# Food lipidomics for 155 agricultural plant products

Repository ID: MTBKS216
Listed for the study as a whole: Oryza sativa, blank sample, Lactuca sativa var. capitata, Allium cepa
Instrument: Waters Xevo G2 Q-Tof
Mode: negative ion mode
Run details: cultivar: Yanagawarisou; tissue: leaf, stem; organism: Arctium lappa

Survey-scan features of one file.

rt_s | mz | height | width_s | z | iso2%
531 | 148.052 | 2.6e2 | 2 | - | -
531 | 769.440 | 2.2e2 | 2 | - | -
531 | 1049.846 | 1.6e2 | 2 | - | -
531 | 939.554 | 4.0e2 | 2 | - | -
531 | 226.897 | 2.8e2 | 2 | - | -
531 | 158.972 | 2.6e2 | 3 | - | -
531 | 1050.856 | 2.4e2 | 1 | - | -
532 | 691.435 | 3.2e2 | 2 | - | -
532 | 106.034 | 2.9e2 | 2 | - | -
532 | 756.453 | 2.4e2 | 1 | - | -
532 | 144.882 | 3.3e2 | 4 | - | -
532 | 670.457 | 2.7e2 | 3 | - | -
532 | 937.541 | 2.5e2 | 5 | - | -
532 | 1049.850 | 2.1e2 | 1 | - | -
532 | 219.845 | 2.0e2 | 3 | - | -
532 | 127.046 | 1.7e2 | 3 | - | -
533 | 697.486 | 2.9e2 | 1 | - | -
533 | 953.511 | 1.8e2 | 2 | 1 | -
533 | 938.530 | 3.2e2 | 1 | - | -
533 | 121.038 | 1.6e2 | 4 | - | -
534 | 127.052 | 2.0e2 | 2 | - | -
534 | 951.498 | 1.6e2 | 3 | - | -
534 | 194.087 | 1.8e2 | 2 | - | -
535 | 245.946 | 2.7e2 | 2 | - | -
535 | 802.563 | 2.2e2 | 1 | - | -
535 | 546.501 | 2.7e2 | 2 | - | -
535 | 199.807 | 2.6e2 | 1 | - | -
535 | 148.054 | 2.1e2 | 2 | - | -
535 | 182.834 | 2.0e2 | 3 | - | -
535 | 195.809 | 3.1e2 | 2 | - | -
536 | 756.461 | 2.6e2 | 1 | - | -
536 | 219.848 | 2.4e2 | 4 | - | -
536 | 734.470 | 2.3e2 | 2 | - | -
536 | 793.432 | 1.6e2 | 2 | - | -
536 | 545.484 | 1.9e2 | 3 | - | -
536 | 698.478 | 1.6e2 | 2 | - | -
536 | 197.809 | 4.7e2 | 2 | - | -
536 | 485.278 | 2.6e2 | 3 | - | -
536 | 100.933 | 2.9e2 | 6 | - | -
536 | 1402.019 | 1.6e2 | 2 | - | -
